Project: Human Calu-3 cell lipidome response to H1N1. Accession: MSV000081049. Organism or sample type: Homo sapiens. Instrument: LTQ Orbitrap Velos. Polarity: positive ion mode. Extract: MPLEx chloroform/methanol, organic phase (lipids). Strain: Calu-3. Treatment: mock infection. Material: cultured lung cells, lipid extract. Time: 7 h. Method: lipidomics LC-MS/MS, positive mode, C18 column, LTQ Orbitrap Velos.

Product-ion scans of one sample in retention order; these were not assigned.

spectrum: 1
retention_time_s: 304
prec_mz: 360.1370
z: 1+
mz & Relative \\
114.0891 & 3 \\
136.0714 & 36 \\
159.8002 & 2 \\
191.8312 & 3 \\
247.0543 & 100 \\
269.9621 & 8 \\
271.9601 & 4 \\
272.2677 & 3 \\
290.1035 & 6 \\
294.9554 & 2 \\
302.8393 & 3 \\
320.0830 & 3 \\
320.8498 & 40 \\
329.3100 & 3 \\
330.8475 & 6 \\

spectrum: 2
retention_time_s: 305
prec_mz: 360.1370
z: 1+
mz & Relative \\
136.0238 & 4 \\
247.0614 & 100 \\
270.1216 & 11 \\
289.1901 & 2 \\
290.1388 & 3 \\
300.9007 & 2 \\
315.2061 & 3 \\
325.1862 & 5 \\
342.2454 & 8 \\
343.2012 & 13 \\

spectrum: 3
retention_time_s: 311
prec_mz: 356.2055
mz & Relative \\
100.1110 & 4 \\
127.0847 & 5 \\
152.1045 & 2 \\
163.0130 & 7 \\
181.0234 & 2 \\
188.0809 & 3 \\
227.9217 & 3 \\
250.1515 & 100 \\
267.9642 & 12 \\
274.1265 & 5 \\
286.0080 & 4 \\
286.1278 & 66 \\
316.8538 & 31 \\
326.8505 & 6 \\
327.0358 & 3 \\
356.2052 & 86 \\

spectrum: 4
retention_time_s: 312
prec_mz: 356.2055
mz & Relative \\
100.1289 & 9 \\
175.0783 & 3 \\
226.9794 & 5 \\
250.1075 & 42 \\
274.1206 & 5 \\
286.1168 & 100 \\
287.0409 & 2 \\
296.1665 & 3 \\
297.1440 & 5 \\
298.1877 & 3 \\
301.3154 & 3 \\
311.2113 & 11 \\
312.0702 & 6 \\
320.2159 & 14 \\
321.1946 & 6 \\
338.1895 & 23 \\
339.1159 & 36 \\
339.9135 & 4 \\

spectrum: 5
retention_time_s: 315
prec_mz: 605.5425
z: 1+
mz & Relative \\
93.0690 & 4 \\
95.0844 & 38 \\
97.1001 & 24 \\
107.0842 & 3 \\
109.0998 & 29 \\
111.1156 & 13 \\
121.0996 & 18 \\
123.1152 & 15 \\
135.1149 & 19 \\
137.1307 & 7 \\
149.1305 & 9 \\
153.1245 & 4 \\
163.1457 & 4 \\
165.1610 & 4 \\
249.2547 & 3 \\
265.2489 & 19 \\
267.2649 & 8 \\
605.5424 & 100 \\

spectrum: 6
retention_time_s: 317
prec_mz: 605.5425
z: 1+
mz & Relative \\
265.2875 & 30 \\
411.0194 & 12 \\
465.2065 & 16 \\
500.3151 & 13 \\
530.3833 & 18 \\
543.1116 & 15 \\
545.0693 & 13 \\
545.7472 & 26 \\
546.4933 & 36 \\
547.3414 & 100 \\
561.2117 & 16 \\
561.8757 & 15 \\
571.2322 & 12 \\
579.2688 & 15 \\
586.5532 & 19 \\
587.4852 & 34 \\
588.3705 & 40 \\
597.3024 & 33 \\

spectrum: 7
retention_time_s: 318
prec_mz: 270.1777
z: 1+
mz & Relative \\
156.0747 & 3 \\
168.0746 & 3 \\
171.0742 & 14 \\
200.1003 & 100 \\
229.9207 & 23 \\
238.1517 & 2 \\
239.9159 & 7 \\
270.1792 & 9 \\

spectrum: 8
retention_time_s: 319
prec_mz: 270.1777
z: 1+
mz & Relative \\
188.0923 & 3 \\
200.0049 & 100 \\
210.0827 & 2 \\
252.1578 & 17 \\
253.1830 & 10 \\

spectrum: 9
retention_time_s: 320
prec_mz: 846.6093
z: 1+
mz & Relative \\
319.0663 & 3 \\
397.3653 & 6 \\
562.2477 & 8 \\
564.2987 & 8 \\
566.2549 & 3 \\
590.2279 & 3 \\
661.6390 & 100 \\
662.2609 & 9 \\
679.5645 & 5 \\
748.6729 & 5 \\
759.6166 & 7 \\
761.4585 & 6 \\
765.8553 & 3 \\
786.7756 & 4 \\
788.5813 & 3 \\
789.3542 & 4 \\
799.8378 & 3 \\
828.6110 & 21 \\

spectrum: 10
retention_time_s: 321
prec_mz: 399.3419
mz & Relative \\
98.9828 & 16 \\
101.0584 & 60 \\
111.0425 & 100 \\
113.9929 & 6 \\
114.1477 & 6 \\
129.0529 & 67 \\
134.9503 & 5 \\
136.9102 & 6 \\
143.0081 & 20 \\
146.0446 & 5 \\
177.9496 & 6 \\
192.8687 & 7 \\
199.0698 & 81 \\
206.0743 & 6 \\
227.9639 & 5 \\
263.2330 & 5 \\
299.1601 & 7 \\
381.3152 & 8 \\

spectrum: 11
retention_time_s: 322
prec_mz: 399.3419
mz & Relative \\
111.0487 & 2 \\
128.9959 & 11 \\
199.0011 & 17 \\
255.1381 & 91 \\
269.2249 & 2 \\
273.1828 & 24 \\
275.7231 & 2 \\
299.0895 & 100 \\
339.0856 & 3 \\
341.3568 & 5 \\
355.3139 & 3 \\
381.1277 & 18 \\
382.2257 & 6 \\

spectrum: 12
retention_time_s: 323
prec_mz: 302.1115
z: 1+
mz & Relative \\
142.1517 & 4 \\
145.0308 & 8 \\
171.0974 & 4 \\
202.0952 & 10 \\
212.1298 & 8 \\
215.1623 & 9 \\
223.1210 & 11 \\
243.1057 & 20 \\
244.0752 & 8 \\
254.2619 & 6 \\
256.1899 & 6 \\
257.1328 & 3 \\
260.7512 & 15 \\
267.2102 & 12 \\
270.2958 & 8 \\
283.2689 & 3 \\
284.0617 & 44 \\
285.2224 & 100 \\

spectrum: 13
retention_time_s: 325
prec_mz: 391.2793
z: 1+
mz & Relative \\
71.0841 & 5 \\
113.0561 & 28 \\
148.9246 & 84 \\
166.9520 & 16 \\
260.9685 & 24 \\
279.0637 & 100 \\
373.2295 & 3 \\
374.1293 & 2 \\

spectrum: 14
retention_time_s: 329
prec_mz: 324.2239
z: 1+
mz & Relative \\
99.0793 & 9 \\
113.0696 & 54 \\
130.0959 & 9 \\
142.0956 & 100 \\
170.0900 & 7 \\
186.0849 & 52 \\
193.1303 & 12 \\
195.1464 & 22 \\
210.1573 & 33 \\
212.1726 & 37 \\
222.9737 & 12 \\
223.9745 & 7 \\
227.0856 & 10 \\
254.1466 & 44 \\
263.9988 & 7 \\
264.9835 & 12 \\
278.8117 & 7 \\
306.2498 & 22 \\

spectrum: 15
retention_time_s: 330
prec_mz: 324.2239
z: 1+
mz & Relative \\
142.0990 & 6 \\
186.0905 & 9 \\
210.2616 & 15 \\
211.0510 & 6 \\
212.1855 & 100 \\
227.0563 & 23 \\
236.1674 & 5 \\
254.1180 & 88 \\
256.2194 & 43 \\
263.9272 & 19 \\
264.8829 & 9 \\
266.3135 & 8 \\
279.2899 & 8 \\
280.2471 & 14 \\
281.0967 & 5 \\
283.8488 & 8 \\
306.1636 & 64 \\
307.1683 & 48 \\

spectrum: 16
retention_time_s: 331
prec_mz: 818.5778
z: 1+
mz & Relative \\
536.1874 & 5 \\
615.4579 & 2 \\
633.5894 & 100 \\
651.6949 & 2 \\
664.8221 & 3 \\
698.6230 & 3 \\
709.9302 & 5 \\
731.6609 & 16 \\
734.1130 & 3 \\
737.6781 & 5 \\
765.5322 & 3 \\
774.5787 & 4 \\
786.7303 & 5 \\
793.9772 & 2 \\
800.6411 & 14 \\
801.6467 & 4 \\
803.0128 & 4 \\
818.5798 & 8 \\

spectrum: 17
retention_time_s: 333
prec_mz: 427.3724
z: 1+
mz & Relative \\
101.0585 & 41 \\
111.0427 & 100 \\
129.0530 & 57 \\
136.0597 & 2 \\
147.0625 & 4 \\
164.9174 & 3 \\
269.2066 & 7 \\
293.0009 & 5 \\
306.9335 & 4 \\
338.9607 & 4 \\

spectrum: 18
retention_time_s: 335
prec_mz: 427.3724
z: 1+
mz & Relative \\
110.9740 & 3 \\
129.0074 & 11 \\
141.1098 & 2 \\
268.2737 & 3 \\
269.1563 & 100 \\
287.1502 & 22 \\
370.9784 & 7 \\
409.2255 & 6 \\
410.2561 & 5 \\

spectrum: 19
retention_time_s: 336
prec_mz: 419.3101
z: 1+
mz & Relative \\
85.1203 & 10 \\
127.0843 & 57 \\
149.0406 & 13 \\
167.1384 & 4 \\
265.2396 & 6 \\
273.2524 & 4 \\
275.1580 & 100 \\
293.1702 & 58 \\
313.2404 & 3 \\
351.2738 & 3 \\
359.0554 & 10 \\
361.1489 & 5 \\
384.3202 & 4 \\
387.2583 & 4 \\
401.2268 & 18 \\
402.1710 & 11 \\
403.1963 & 5 \\
409.7153 & 3 \\

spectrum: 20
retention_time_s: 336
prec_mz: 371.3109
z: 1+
mz & Relative \\
101.0586 & 43 \\
111.0426 & 100 \\
112.0900 & 3 \\
115.0919 & 3 \\
116.9668 & 6 \\
128.9513 & 4 \\
129.0530 & 91 \\
138.9906 & 5 \\
147.0633 & 14 \\
195.0334 & 33 \\
229.2562 & 2 \\
268.2598 & 36 \\
285.0061 & 14 \\
329.0011 & 3 \\
329.0811 & 7 \\
346.2564 & 3 \\
355.0639 & 5 \\
361.9587 & 4 \\

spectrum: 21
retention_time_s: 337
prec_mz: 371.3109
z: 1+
mz & Relative \\
110.9602 & 5 \\
129.0728 & 24 \\
146.9662 & 20 \\
241.1875 & 28 \\
258.2458 & 3 \\
259.1411 & 100 \\
268.2054 & 8 \\
313.2053 & 12 \\
353.2683 & 7 \\
354.2120 & 4 \\
355.1150 & 19 \\
362.4212 & 2 \\

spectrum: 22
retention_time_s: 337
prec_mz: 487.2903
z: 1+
mz & Relative \\
90.8585 & 6 \\
94.8583 & 5 \\
102.0904 & 9 \\
129.9754 & 4 \\
152.1029 & 5 \\
164.9180 & 5 \\
184.1686 & 7 \\
185.1694 & 7 \\
219.8927 & 5 \\
247.8804 & 5 \\
269.9018 & 4 \\
313.0565 & 18 \\
319.1049 & 61 \\
337.1876 & 6 \\
375.1668 & 100 \\
477.5069 & 5 \\
487.2834 & 18 \\

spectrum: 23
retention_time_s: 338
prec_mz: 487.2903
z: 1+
mz & Relative \\
184.1614 & 3 \\
342.2698 & 2 \\
375.1326 & 10 \\
386.1130 & 2 \\
397.2759 & 6 \\
417.0440 & 4 \\
427.0321 & 4 \\
429.3442 & 2 \\
431.1955 & 100 \\
452.2050 & 3 \\
455.3373 & 6 \\
469.2133 & 13 \\
470.3582 & 6 \\

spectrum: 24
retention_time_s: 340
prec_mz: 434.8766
mz & Relative \\
208.9802 & 4 \\
210.9424 & 9 \\
320.8897 & 39 \\
322.9015 & 100 \\
324.8517 & 27 \\
402.2378 & 5 \\
416.7216 & 6 \\
417.4354 & 11 \\
418.2430 & 6 \\

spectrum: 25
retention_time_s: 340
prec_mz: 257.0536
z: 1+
mz & Relative \\
117.0685 & 3 \\
131.0476 & 7 \\
131.0839 & 22 \\
141.0679 & 3 \\
144.0552 & 3 \\
159.0783 & 100 \\
257.0536 & 15 \\

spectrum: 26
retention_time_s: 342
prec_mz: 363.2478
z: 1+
mz & Relative \\
91.0094 & 6 \\
125.1553 & 6 \\
134.9127 & 8 \\
149.0215 & 100 \\
307.0967 & 40 \\
315.2107 & 7 \\
322.8495 & 12 \\
363.2423 & 47 \\

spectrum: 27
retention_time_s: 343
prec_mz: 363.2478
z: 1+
mz & Relative \\
113.1204 & 2 \\
149.0024 & 15 \\
233.1545 & 2 \\
235.8870 & 2 \\
247.0446 & 100 \\
265.0914 & 30 \\
278.1200 & 2 \\
286.7206 & 3 \\
291.2307 & 3 \\
300.1937 & 4 \\
302.8962 & 2 \\
317.2509 & 3 \\
321.1415 & 3 \\
327.2323 & 3 \\
327.9013 & 3 \\
345.0578 & 22 \\
346.1022 & 15 \\
354.6580 & 3 \\

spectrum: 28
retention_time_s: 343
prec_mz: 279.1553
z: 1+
mz & Relative \\
95.0845 & 30 \\
105.0319 & 25 \\
109.1000 & 24 \\
121.0993 & 15 \\
123.0802 & 11 \\
133.0263 & 13 \\
135.0784 & 14 \\
135.1146 & 17 \\
137.1308 & 20 \\
145.0991 & 10 \\
149.0211 & 100 \\
159.0388 & 14 \\
201.0451 & 15 \\
236.8318 & 10 \\
261.0896 & 27 \\
261.1424 & 14 \\
261.1794 & 21 \\
261.2151 & 12 \\

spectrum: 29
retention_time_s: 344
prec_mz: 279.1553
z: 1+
mz & Relative \\
113.1078 & 3 \\
147.0499 & 5 \\
149.0022 & 18 \\
151.1333 & 3 \\
165.1094 & 5 \\
166.1610 & 4 \\
167.0767 & 11 \\
195.2056 & 6 \\
201.1815 & 4 \\
203.2061 & 5 \\
204.9727 & 100 \\
206.0201 & 3 \\
234.9421 & 4 \\
247.1573 & 3 \\
251.0859 & 4 \\
261.1070 & 61 \\
261.7629 & 5 \\
270.1789 & 4 \\

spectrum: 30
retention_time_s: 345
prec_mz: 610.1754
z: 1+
mz & Relative \\
147.0636 & 4 \\
149.0430 & 50 \\
167.0525 & 7 \\
221.0814 & 62 \\
225.0408 & 7 \\
239.0918 & 26 \\
266.9955 & 21 \\
268.9713 & 5 \\
281.0476 & 35 \\
285.0061 & 100 \\
299.0580 & 42 \\
326.9618 & 6 \\
344.9731 & 11 \\
355.0655 & 91 \\
400.9796 & 30 \\
415.0318 & 7 \\
418.9892 & 17 \\
531.9894 & 3 \\
